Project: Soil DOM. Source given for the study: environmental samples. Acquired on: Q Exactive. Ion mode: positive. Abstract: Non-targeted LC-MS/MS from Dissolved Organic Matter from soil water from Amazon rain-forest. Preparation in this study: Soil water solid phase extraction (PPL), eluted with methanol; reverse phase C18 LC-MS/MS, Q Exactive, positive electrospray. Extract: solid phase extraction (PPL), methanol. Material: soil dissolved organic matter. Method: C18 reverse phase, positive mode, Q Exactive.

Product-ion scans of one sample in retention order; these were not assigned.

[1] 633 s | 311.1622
strong (>25%): 222.103 251.142 279.136 | weak (<5%): 133.064 223.111 311.164

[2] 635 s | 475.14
strong (>25%): 475.144 | medium (5-25%): 236.148 237.152 457.370 460.120 | weak (<5%): 81.070 95.085 107.085 109.101 121.101 123.116 133.064 144.101 145.104 196.168 314.276 432.091 445.094 459.111

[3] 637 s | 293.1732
strong (>25%): 101.059 129.054 233.153 261.147 | medium (5-25%): 191.106 | weak (<5%): 95.085 204.114 293.174

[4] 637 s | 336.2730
strong (>25%): 83.085 85.101 117.054 179.091 | medium (5-25%): 89.059 101.096 151.096 207.085 319.246 | weak (<5%): 87.044 103.039 103.075 107.070 119.070 133.085 147.065 163.096 319.284

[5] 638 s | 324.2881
strong (>25%): 81.070 95.085 109.101 123.116 292.140 307.261 | medium (5-25%): 83.085 93.070 97.101 105.069 107.085 121.101 127.111 133.064 133.100 134.068 135.116 137.132 147.116 149.132 151.147 163.148 173.132 271.241 289.251 307.226 | weak (<5%): 79.054 91.054 111.080 119.085 135.080 139.111 161.132 165.127 187.147 301.059

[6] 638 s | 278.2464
strong (>25%): 81.070 95.085 107.085 109.101 121.101 123.116 149.132 163.148 243.209 261.220 278.245 | medium (5-25%): 79.054 83.085 89.059 91.054 93.070 97.064 97.101 105.069 107.070 131.085 133.100 135.116 137.132 142.122 145.100 147.116 151.147 159.116 161.132 170.153 173.132 177.163 185.132 187.147 235.135

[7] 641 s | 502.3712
strong (>25%): 89.059 121.064 133.085 165.090 291.230 359.205 485.345 | medium (5-25%): 85.101 87.044 91.054 93.069 135.080 147.080 149.096 174.127 177.112 193.085 209.116 247.204 249.147 271.152 | weak (<5%): 81.070 95.085 107.085 109.101 119.049 119.085 121.101 145.100 163.111 167.105 175.111 191.105 335.256 373.163 502.365

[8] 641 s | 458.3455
strong (>25%): 89.059 121.064 133.085 165.090 315.179 441.318 | medium (5-25%): 85.101 87.044 93.069 135.080 147.080 149.095 177.112 209.116 227.126 247.205 291.230 | weak (<5%): 81.070 91.054 107.085 109.101 119.049 119.085 135.116 139.075 145.101 163.111 174.126 175.130 200.091 227.178 271.153 335.257 339.231 402.224 443.085

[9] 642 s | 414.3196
strong (>25%): 89.059 121.064 133.085 165.090 271.153 | medium (5-25%): 85.101 93.070 147.080 177.111 209.116 247.204 291.230 327.077 397.293 | weak (<5%): 91.054 183.101 227.126 369.121 414.317

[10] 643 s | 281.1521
strong (>25%): 249.126 281.152 | medium (5-25%): 222.103 250.134 251.142 | weak (<5%): 81.070 91.054 95.085 109.101 117.069 119.085 121.101 133.101 147.116 149.095 175.111 181.100 193.101 203.179 220.087 237.090 245.225 249.183 252.113 263.235

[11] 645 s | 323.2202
strong (>25%): 193.121 | medium (5-25%): 99.080 107.085 165.090 179.106 291.194 | weak (<5%): 79.054 81.070 93.069 95.085 97.101 109.101 125.096 135.080 151.111 153.090 171.101 177.126 245.189 273.184

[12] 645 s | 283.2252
strong (>25%): 81.070 85.101 95.085 107.085 109.101 111.080 113.096 121.101 125.096 135.116 155.106 251.199 | medium (5-25%): 79.054 83.049 83.085 93.070 97.101 119.085 123.116 131.085 133.101 135.080 139.111 141.127 149.095 149.132 153.127 159.116 163.111 167.106 191.179 205.194 215.179 223.205 233.189 242.283

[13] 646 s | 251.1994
strong (>25%): 81.070 93.070 95.085 97.101 107.085 109.101 121.101 125.096 135.116 251.199 | medium (5-25%): 79.054 83.049 83.085 91.054 111.080 123.116 131.085 133.101 135.079 137.095 149.095 149.131 153.127 159.116 191.178 205.194 215.179 223.205 233.189 | weak (<5%): 85.065 117.069 119.085 137.132 145.100 153.090 163.111

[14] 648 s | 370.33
strong (>25%): 88.075 309.277 370.330 | medium (5-25%): 106.086 | weak (<5%): 81.070 83.085 95.085 97.101 109.101 121.064 165.090 167.993 227.127 335.291

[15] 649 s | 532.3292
strong (>25%): 174.127 359.210 532.329 | medium (5-25%): 341.200 517.302 | weak (<5%): 107.085 121.101 132.080 144.080 158.096 162.091 198.127 214.158 273.137 288.161 319.179 326.177 344.187 458.257 476.267

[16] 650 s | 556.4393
strong (>25%): 89.059 133.085 | medium (5-25%): 85.101 87.044 117.090 174.127 177.111 257.246 539.412 | weak (<5%): 83.085 97.101 99.116 107.070 111.116 131.069 169.194 213.220 221.138 283.172 301.272 347.248 371.226

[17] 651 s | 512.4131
strong (>25%): 89.059 133.085 | medium (5-25%): 85.101 177.111 257.246 327.199 495.387 | weak (<5%): 83.085 87.044 97.101 99.116 111.116 117.090 213.220 221.137 283.174 301.272

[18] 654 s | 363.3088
strong (>25%): 89.059 133.085 | medium (5-25%): 85.101 107.070 195.122 251.046 330.914 | weak (<5%): 83.085 95.085 97.101 121.100 151.096 177.112 315.890 344.930 349.142

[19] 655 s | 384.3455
strong (>25%): 81.070 95.085 109.101 228.195 335.293 352.320 | medium (5-25%): 83.085 93.070 97.101 107.085 111.116 121.101 123.116 133.100 135.116 137.132 141.127 149.132 161.132 163.147 180.174 196.169 212.200 226.179 243.195 317.283 | weak (<5%): 79.054 119.085 143.142 151.148 173.132 179.143 187.147 195.173 242.210 307.297

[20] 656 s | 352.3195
strong (>25%): 81.070 95.085 109.101 121.101 123.116 317.282 335.293 | medium (5-25%): 79.054 83.085 85.101 91.054 93.069 97.064 97.101 99.080 105.069 107.085 119.085 127.111 133.101 135.116 137.132 141.127 145.100 147.116 149.132 151.148 161.132 163.148 173.132 221.189 289.287 299.271 307.297 352.319 | weak (<5%): 111.080

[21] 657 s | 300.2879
strong (>25%): 95.085 283.262 300.289 | medium (5-25%): 81.070 83.085 85.101 91.054 97.101 109.101 123.117 282.278 | weak (<5%): 121.101 239.235

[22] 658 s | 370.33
strong (>25%): 88.075 106.086 | medium (5-25%): 309.277 335.293 370.330 | weak (<5%): 95.085 352.320

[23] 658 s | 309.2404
strong (>25%): 93.070 151.111 277.215 | medium (5-25%): 79.054 81.033 81.070 83.049 83.085 91.054 95.049 95.085 97.101 105.069 107.085 109.101 119.085 121.101 123.116 125.096 133.101 135.080 135.116 147.116 149.132 153.090 161.132 163.147 171.116 175.147 185.131 203.127 207.137 231.210 241.194 249.220 259.205

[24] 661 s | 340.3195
strong (>25%): 81.070 83.085 95.085 97.101 109.101 111.116 123.116 141.127 287.272 305.282 340.321 | medium (5-25%): 85.101 93.070 97.065 107.085 111.080 119.085 121.101 125.096 125.132 133.101 135.116 137.132 139.111 147.116 149.132 151.148 161.132 175.147 179.142 189.163 191.179 193.157 205.194 295.298 323.292

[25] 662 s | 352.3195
strong (>25%): 81.070 83.085 95.085 109.101 335.293 352.320 | medium (5-25%): 79.054 93.069 97.064 97.101 107.085 111.080 111.116 119.085 121.101 123.116 131.085 133.101 135.116 137.132 149.132 159.116 167.142 173.132 187.147 195.137 209.153 212.163 299.271 307.298 317.282 | weak (<5%): 145.101 151.147 163.147 195.173 223.168

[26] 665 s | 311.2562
strong (>25%): 81.070 83.085 95.085 109.101 121.101 123.116 135.116 139.111 141.127 169.121 183.137 279.230 | medium (5-25%): 79.054 85.064 93.070 97.101 107.085 111.116 127.111 131.085 133.100 137.132 147.116 149.096 149.132 151.147 153.127 161.132 165.163 167.143 169.158 233.225 243.209 251.237 261.219 | weak (<5%): 163.110

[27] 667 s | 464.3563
strong (>25%): 171.137 174.127 | medium (5-25%): 81.070 95.085 109.101 121.100 123.116 133.100 135.116 175.147 219.174 228.194 | weak (<5%): 83.085 99.080 145.101 149.132 173.133

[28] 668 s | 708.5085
strong (>25%): 383.140 439.201 495.263 551.325 607.388 663.451 | medium (5-25%): 327.075

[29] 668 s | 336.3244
strong (>25%): 81.070 83.085 95.085 97.101 109.101 121.101 123.116 135.116 301.287 319.298 336.325 | medium (5-25%): 79.054 85.101 91.054 93.069 97.064 100.075 105.069 107.085 111.080 111.116 114.091 119.085 125.095 128.106 133.101 137.132 142.122 147.116 149.132 151.147 156.138 161.132 163.147 175.147 189.163

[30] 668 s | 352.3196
strong (>25%): 81.070 83.085 95.085 97.101 109.101 121.101 123.116 135.116 317.282 335.293 | medium (5-25%): 79.054 91.054 93.069 97.065 105.069 107.085 111.117 119.085 131.085 133.101 137.132 147.116 149.132 151.148 159.116 161.132 163.147 173.132 175.147 177.164 187.147 217.194 289.287 299.272 334.308 352.318

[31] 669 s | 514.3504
strong (>25%): 107.049 149.059 205.122 219.174 | medium (5-25%): 163.111 174.127 261.184 329.136 | weak (<5%): 297.111 353.173 385.199 514.351

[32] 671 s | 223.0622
strong (>25%): 112.966 158.972 223.063 | medium (5-25%): 92.998 107.085 140.961 151.962 178.970

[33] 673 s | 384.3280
strong (>25%): 81.070 83.085 95.085 97.101 109.101 121.101 123.116 133.100 135.116 301.287 319.298 336.325 384.326 | medium (5-25%): 79.054 91.054 93.069 97.064 100.075 105.069 107.085 111.080 111.116 114.091 119.085 125.096 128.106 137.132 147.116 149.132 151.148 161.132 163.148 173.134 175.147 189.163 367.302

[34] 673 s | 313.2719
strong (>25%): 81.070 83.085 95.085 97.101 109.101 111.116 123.116 133.101 141.127 147.116 245.225 263.236 299.255 | medium (5-25%): 91.054 93.069 107.085 119.085 121.101 125.132 135.117 137.132 149.132 151.111 161.132 163.148 165.128 169.158 175.148 179.142 179.179 189.164 253.251 255.712 281.246 | weak (<5%): 83.049

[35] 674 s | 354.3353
strong (>25%): 81.070 83.085 95.085 103.075 | medium (5-25%): 85.101 93.069 97.101 109.101 111.117 121.101 123.116 135.116 137.132 149.132 161.133 301.288 309.316 319.298 | weak (<5%): 87.044 150.885 165.924 192.040 239.043 291.305 337.309

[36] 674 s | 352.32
strong (>25%): 81.070 93.070 95.085 107.085 109.101 121.101 123.116 135.116 149.132 299.271 317.283 335.292 | medium (5-25%): 79.054 83.085 91.054 97.101 99.080 105.069 119.085 128.106 131.085 133.100 137.132 145.101 147.116 159.116 161.132 163.112 172.132 173.132 177.162 187.147 201.162 233.225 289.288 334.310

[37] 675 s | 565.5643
strong (>25%): 281.294 282.278 309.325 310.309 | medium (5-25%): 299.304 327.335 565.564

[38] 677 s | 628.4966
strong (>25%): 89.059 133.085 | medium (5-25%): 85.101 174.127 177.111 285.279 611.468 | weak (<5%): 83.085 87.044 97.100 111.116 117.090 184.174 257.769 301.950 329.304

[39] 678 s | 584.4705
strong (>25%): 89.059 133.085 | medium (5-25%): 85.101 97.101 117.090 174.127 177.112 567.441 | weak (<5%): 83.085 87.044 111.117 175.131 221.137 285.278 329.304 371.225

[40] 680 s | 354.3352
strong (>25%): 81.070 83.085 95.085 97.101 103.075 109.101 111.116 319.298 | medium (5-25%): 85.101 107.085 111.080 121.101 123.116 125.132 133.101 135.116 137.132 139.112 147.116 149.132 151.111 163.147 165.127 175.147 193.159 217.194 301.288 337.309 354.340 | weak (<5%): 175.987 194.245 234.263 244.778 245.739 338.181
